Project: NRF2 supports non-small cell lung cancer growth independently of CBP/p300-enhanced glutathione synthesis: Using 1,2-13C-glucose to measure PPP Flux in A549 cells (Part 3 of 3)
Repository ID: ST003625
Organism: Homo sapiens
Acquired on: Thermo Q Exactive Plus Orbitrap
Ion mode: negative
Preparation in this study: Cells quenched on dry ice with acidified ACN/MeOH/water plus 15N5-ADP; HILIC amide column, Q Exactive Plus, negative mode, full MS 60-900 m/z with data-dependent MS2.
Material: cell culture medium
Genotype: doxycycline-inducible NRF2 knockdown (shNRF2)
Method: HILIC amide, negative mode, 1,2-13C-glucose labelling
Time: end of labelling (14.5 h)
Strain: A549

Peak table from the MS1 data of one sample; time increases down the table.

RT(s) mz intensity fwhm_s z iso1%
56 225.080 2.1e5 3 - -
56 363.184 1.8e5 5 - -
56 511.277 1.7e5 3 - -
56 148.906 1.6e5 4 - -
56 144.991 1.6e5 3 - -
56 360.299 1.4e5 2 - -
56 381.029 1.4e5 1 - -
56 249.153 1.4e5 3 - -
56 471.172 1.2e5 2 - -
56 375.290 1.1e5 2 - -
56 425.306 1.1e5 2 - -
56 581.049 1.1e5 4 - -
56 494.958 9.9e4 2 - -
56 361.311 9.2e4 2 - -
56 131.070 8.2e4 4 - -
56 311.296 1.5e6 3 1 21
56 339.327 7.9e5 3 1 22
56 513.219 1.8e5 3 - -
56 390.813 1.5e5 3 - -
56 321.220 1.5e5 2 - -
56 337.311 1.3e5 3 - -
56 286.951 1.2e5 2 - -
56 356.852 1.2e5 2 - -
56 136.862 8.8e4 5 - -
56 388.156 9.4e5 3 1 26
56 233.154 8.9e5 3 1 19
56 239.129 8.5e5 3 1 18
56 68.994 7.4e5 3 - -
56 249.100 5.4e5 7 - -
56 298.283 2.0e5 4 - -
56 344.174 1.9e5 2 - -
56 264.160 1.6e5 2 - -
56 209.004 1.6e5 5 - -
56 419.051 1.5e5 1 - -
56 279.160 1.4e5 6 - -
56 127.075 1.4e5 8 - -
56 522.083 8.6e4 3 - -
57 242.176 1.3e6 3 - -
57 157.122 1.3e6 5 1 13
57 351.185 5.2e5 2 1 25
57 343.170 4.8e5 3 - -
57 369.301 4.5e5 3 1 34
57 567.536 3.5e5 3 - -
57 93.000 2.8e5 5 - -
57 82.029 1.8e5 16 - -
57 173.117 1.7e5 6 - -
57 195.138 1.7e5 3 - -
57 327.233 1.6e5 3 - -
57 60.031 1.5e5 8 - -
57 430.871 9.7e4 2 - -
57 201.113 8.9e4 3 - -
57 178.842 7.6e4 4 - -
57 365.267 9.8e5 3 - -
57 129.055 3.4e5 12 - -
57 471.943 3.3e5 8 - -
57 169.833 3.2e5 9 - -
57 92.020 2.7e5 2 - -
57 381.195 2.6e5 2 - -
57 167.019 2.5e5 3 - -
57 275.165 2.0e5 2 - -
57 74.989 2.0e5 3 - -
57 116.024 1.7e5 7 - -
57 439.265 1.6e5 3 - -
57 265.181 1.6e5 3 - -
57 451.151 1.2e5 2 - -
57 348.870 1.2e5 3 - -
57 387.097 1.0e5 3 - -
57 227.059 9.7e4 3 - -
57 126.904 1.1e6 3 - -
57 70.816 3.9e5 3 - -
57 277.166 3.3e5 3 - -
57 351.252 3.0e5 3 - -
57 381.241 2.3e5 3 - -
57 116.933 2.2e5 3 - -
57 399.323 2.0e5 3 - -
57 390.847 2.0e5 18 - -
57 134.864 1.8e5 2 - -
57 85.028 1.8e5 5 - -
57 323.172 1.8e5 2 - -
57 93.018 1.6e5 3 - -
57 176.997 1.5e5 5 - -
57 305.010 1.1e5 2 - -
57 61.032 7.7e4 7 - -
57 447.064 1.4e6 3 1 29
57 658.517 1.1e6 2 1 39
57 488.238 1.1e6 3 1 33
57 329.270 6.8e5 3 1 28
57 389.077 5.8e5 2 1 32
57 297.280 5.2e5 3 - -
57 539.505 4.9e5 3 - -
57 261.813 4.2e5 2 - -
57 431.033 2.8e5 3 - -
57 540.508 2.8e5 2 - -
57 507.030 2.5e5 3 1 51
57 390.240 2.5e5 4 - -
57 353.210 2.5e5 3 - -
57 343.285 2.4e5 3 - -
57 295.264 2.3e5 5 - -
57 346.872 2.2e5 4 - -
57 492.181 2.2e5 4 - -
57 403.288 2.1e5 3 - -
57 243.179 2.0e5 2 - -
57 365.236 2.0e5 4 - -
57 197.154 1.6e5 3 - -
57 294.982 1.4e5 4 - -
57 403.306 1.2e5 2 - -
57 368.241 1.1e5 2 - -
57 270.995 1.1e5 3 - -
57 383.191 9.5e4 2 - -
57 120.056 7.6e4 2 - -
58 119.016 1.2e6 22 - -
58 186.113 5.1e5 3 - -
58 417.251 4.6e5 3 1 24
58 375.042 3.9e5 4 - -
58 117.018 3.8e5 8 - -
58 359.048 3.7e5 3 - -
58 421.299 3.1e5 3 - -
58 225.149 2.8e5 3 - -
58 221.154 2.7e5 3 - -
58 523.331 2.4e5 2 - -
58 337.187 2.3e5 3 - -
58 484.782 2.0e5 3 - -
58 482.783 1.7e5 3 - -
58 309.280 1.7e5 4 - -
58 568.539 1.7e5 2 - -
58 86.023 1.6e5 8 - -
58 561.486 1.5e5 2 - -
58 263.202 1.4e5 2 - -
58 110.024 7.7e4 3 - -
58 417.322 6.4e5 3 1 33
58 279.233 6.4e5 3 1 19
58 315.254 4.2e5 3 - -
58 357.014 3.4e5 4 - -
58 326.270 3.0e5 4 - -
58 259.813 2.9e5 3 - -
58 298.239 2.9e5 3 - -
58 301.023 2.9e5 3 - -
58 149.993 2.8e5 23 - -
58 345.032 1.9e5 3 - -
58 207.139 1.8e5 4 - -
58 142.974 1.6e5 46 - -
58 285.011 1.4e5 2 - -
58 243.053 1.3e5 3 - -
58 194.988 1.2e5 3 - -
58 211.097 1.1e5 6 - -
58 630.485 1.4e6 2 1 30
58 410.222 7.1e5 2 - -
58 225.007 5.2e5 4 - -
58 63.808 4.4e5 3 - -
58 511.473 4.1e5 2 1 53
58 171.102 4.0e5 5 - -
58 323.220 3.4e5 3 - -
58 412.219 2.8e5 2 - -
58 156.997 2.2e5 46 - -
58 366.270 2.2e5 4 - -
58 157.086 2.2e5 28 - -
58 171.065 2.2e5 8 - -
58 327.057 2.0e5 8 - -
58 88.969 1.9e5 3 - -
58 95.980 1.5e5 5 - -
58 295.155 1.4e5 4 - -
58 135.944 1.4e5 6 - -
58 375.258 1.4e5 3 - -
58 235.170 1.3e5 3 - -
58 225.113 1.2e5 6 - -
58 299.026 1.5e6 4 - -
58 337.236 1.1e6 4 1 25
58 237.149 7.7e5 3 - -
58 277.144 7.0e5 3 1 22
58 253.217 6.9e5 4 1 20
58 375.024 3.3e5 3 - -
58 185.118 2.8e5 4 - -
58 393.268 2.7e5 2 - -
58 300.026 2.6e5 4 - -
58 495.300 2.6e5 2 - -
58 211.133 2.4e5 3 - -
58 433.066 2.2e5 3 - -
58 411.235 2.2e5 3 - -
58 209.118 1.5e5 4 - -
58 449.044 1.4e5 5 - -
58 197.117 1.4e5 2 - -
58 232.979 1.3e5 6 - -
58 214.050 1.2e5 3 - -
58 116.971 9.9e4 2 - -
59 299.044 1.3e6 3 1 18
59 315.058 1.3e6 3 1 20
59 301.238 6.2e5 3 1 23
59 207.012 6.0e5 3 - -
59 267.233 5.1e5 3 1 18
59 248.846 5.1e5 5 - -
59 193.090 4.2e5 2 - -
59 389.291 3.8e5 3 - -
59 323.189 3.1e5 2 - -
59 387.229 2.6e5 3 - -
59 337.025 2.6e5 3 - -
59 285.065 2.4e5 2 - -
59 203.110 1.9e5 3 - -
59 225.080 1.9e5 3 - -
59 283.422 1.5e5 3 - -
59 171.873 1.4e5 4 - -
59 155.107 1.4e5 7 - -
59 106.040 1.4e5 2 - -
59 95.980 1.2e5 3 - -
59 166.050 1.1e5 3 - -
59 209.012 8.9e4 3 - -
59 120.019 7.2e4 3 - -
59 179.037 8.9e5 53 - -
59 317.212 3.7e5 3 - -
59 329.086 3.0e5 2 - -
59 433.012 2.9e5 4 - -
59 413.222 2.1e5 3 - -
59 187.097 1.6e5 4 - -
59 192.883 1.6e5 20 - -
59 275.202 1.4e5 2 - -
59 221.103 1.2e5 2 - -
59 235.134 1.7e5 3 - -
59 433.317 1.6e5 3 - -
59 177.091 1.2e5 3 - -
59 309.205 1.0e5 3 - -
60 156.000 2.9e5 102 - -
60 99.924 1.1e5 3 - -
60 101.023 1.1e6 4 - -
60 117.927 6.3e5 10 - -
60 158.060 4.7e5 3 - -
60 166.014 3.0e5 8 - -
60 303.013 2.3e5 7 - -
60 305.082 2.0e5 3 - -
60 128.996 1.8e5 2 - -
60 421.155 1.5e5 2 - -
60 183.138 1.4e5 7 - -
60 176.842 1.3e5 9 - -
60 427.032 1.1e5 2 - -
60 390.204 4.1e5 3 - -
60 213.185 4.1e5 4 - -
60 454.052 3.9e5 2 1 34
60 392.846 2.2e5 19 - -
60 145.050 1.8e5 5 - -
60 445.200 1.7e5 3 - -
60 378.054 1.5e5 2 - -
60 231.124 1.1e5 2 - -
60 159.914 1.0e5 2 - -
60 211.170 9.8e4 6 - -
60 277.181 1.5e6 3 1 18
60 127.000 9.3e5 16 - -
60 248.960 7.9e5 137 - -
60 162.055 6.6e5 3 1 19
60 448.174 2.1e5 2 - -
60 118.029 1.8e5 4 - -
60 316.188 1.7e5 3 - -
60 152.034 1.5e5 2 - -
60 593.130 1.4e5 2 - -
60 198.113 1.1e5 3 - -
60 248.944 1.1e5 3 - -
60 304.079 1.1e5 3 - -
60 326.140 1.0e5 3 - -
61 199.170 8.9e5 4 1 20
61 300.263 4.4e5 3 - -
61 333.220 3.6e5 2 - -
61 199.006 3.0e5 3 - -
61 439.999 1.4e5 3 - -
61 505.135 1.4e5 2 - -
61 302.055 1.2e5 3 - -
61 508.110 8.3e4 3 - -
61 138.019 8.3e5 3 - -
61 137.023 2.9e5 3 - -
61 169.877 2.8e5 25 - -
61 117.033 2.3e5 3 - -
61 249.149 2.0e5 3 - -
61 309.171 1.8e5 7 - -
61 421.282 1.5e5 2 - -
61 239.092 1.5e5 3 - -
61 335.217 1.3e5 3 - -
61 208.934 4.5e5 7 - -
61 295.228 1.8e5 4 - -
61 395.244 1.2e5 2 - -
61 386.161 1.1e5 2 - -
61 305.010 1.1e5 4 - -
61 149.009 9.2e5 3 - -
61 449.312 1.0e5 2 - -
61 116.971 9.7e4 4 - -
61 151.005 8.7e4 1 - -
61 180.041 8.0e4 17 - -
62 269.212 1.2e6 4 1 20
62 211.046 8.1e5 3 - -
62 248.080 2.0e5 3 - -
62 433.281 7.9e4 2 - -
62 226.061 8.3e5 3 1 15
62 242.038 4.3e5 3 1 13
62 243.036 4.0e5 2 - -
62 185.154 3.3e5 30 - -
62 301.060 2.2e5 2 - -
62 253.123 1.9e5 3 - -
62 213.982 1.9e5 48 - -
62 208.046 1.7e5 3 - -
62 301.006 1.5e5 7 - -
62 277.015 1.2e5 3 - -
62 168.029 9.8e4 4 - -
62 408.224 9.1e4 3 - -
62 150.008 8.4e4 2 - -
62 187.060 8.0e4 7 - -
62 250.981 7.3e4 4 - -
62 263.165 6.8e5 3 1 16
62 447.134 6.1e5 3 1 25
62 249.100 5.1e5 5 - -
62 159.065 4.1e5 4 - -
62 287.045 2.2e5 3 - -
62 210.931 2.1e5 7 - -
62 209.968 1.7e5 3 - -
62 304.035 1.2e5 3 - -
62 197.154 1.0e5 17 - -
62 341.161 8.3e4 3 - -
62 212.045 7.7e4 2 - -
62 72.992 7.5e4 6 - -
62 339.327 7.2e4 2 - -
62 380.033 9.9e5 3 1 25
62 135.044 4.6e5 2 - -
62 144.044 4.4e5 3 - -
62 82.953 4.0e5 3 - -
62 353.014 3.0e5 3 1 25
62 253.144 2.3e5 3 - -
62 155.070 2.3e5 8 - -
62 405.249 2.0e5 3 - -
62 195.905 1.6e5 7 - -
62 255.196 1.2e5 6 - -
62 266.078 9.9e4 3 - -
62 137.966 9.5e4 2 - -
62 255.087 8.6e4 6 - -
62 130.956 7.3e4 6 - -
63 96.959 6.8e5 3 - -
63 315.229 3.5e5 3 1 16
63 150.001 1.7e5 3 - -
63 301.213 1.5e5 2 - -
63 532.028 1.3e5 3 - -
63 318.204 9.5e4 3 - -
63 144.066 7.7e4 6 - -
63 125.990 7.3e4 2 - -
63 214.087 7.3e4 3 - -
63 121.028 1.5e6 3 1 8
63 356.172 3.7e5 3 - -
63 311.223 1.9e5 4 - -
63 236.105 1.8e5 3 - -
63 456.031 1.8e5 2 1 25
63 84.950 1.7e5 3 - -
63 213.055 1.6e5 2 - -
63 173.003 1.3e5 6 - -
63 221.154 1.2e5 3 - -
63 136.862 9.3e4 7 - -
63 167.931 8.2e4 3 - -
63 268.094 7.6e4 4 - -
63 192.911 7.6e4 4 - -
63 151.039 7.4e5 3 1 12
63 257.176 1.5e5 3 - -
63 136.015 1.1e5 2 - -
63 441.301 1.1e5 3 - -
63 180.033 9.7e4 3 - -
63 146.024 9.1e4 6 - -
63 121.943 8.2e4 3 - -
63 329.153 7.7e4 3 - -
63 193.086 1.2e5 3 - -
64 120.015 7.6e4 11 - -
64 171.138 5.0e5 23 - -
64 248.956 3.2e5 96 - -
64 446.172 2.3e5 3 1 25
64 119.946 2.0e5 11 - -
64 180.102 2.0e5 3 - -
64 449.150 8.0e4 4 - -
64 99.006 7.6e4 2 - -
64 248.846 5.5e5 5 - -
64 271.228 5.4e5 4 1 24
64 347.199 3.2e5 2 - -
64 383.176 2.8e5 3 1 26
64 227.165 1.7e5 5 - -
64 164.034 1.0e5 3 - -
64 248.984 7.9e5 84 - -
64 62.243 3.1e5 136 - -
64 241.181 1.8e5 5 - -
64 232.925 1.6e5 4 - -
64 272.883 1.2e5 6 - -
64 349.196 1.1e5 1 - -
64 463.291 9.9e4 3 - -
65 248.986 8.2e5 131 - -
65 229.144 7.9e4 5 - -
65 466.266 7.9e4 3 - -
65 147.945 7.4e4 3 - -
65 235.953 6.0e5 7 - -
65 143.070 2.2e5 35 - -
65 116.933 2.0e5 7 - -
65 267.160 1.7e5 3 - -
65 119.975 1.3e5 6 - -
65 113.060 7.2e4 21 - -
65 125.899 9.4e4 8 - -
65 237.950 7.6e4 3 - -
66 110.974 1.5e5 3 - -
66 146.970 1.1e5 2 - -
66 365.980 9.3e4 3 - -
66 127.039 7.5e4 6 - -
66 198.850 1.3e5 4 - -
66 194.855 3.2e5 4 - -
66 122.071 7.7e4 4 - -
66 222.952 7.6e4 5 - -
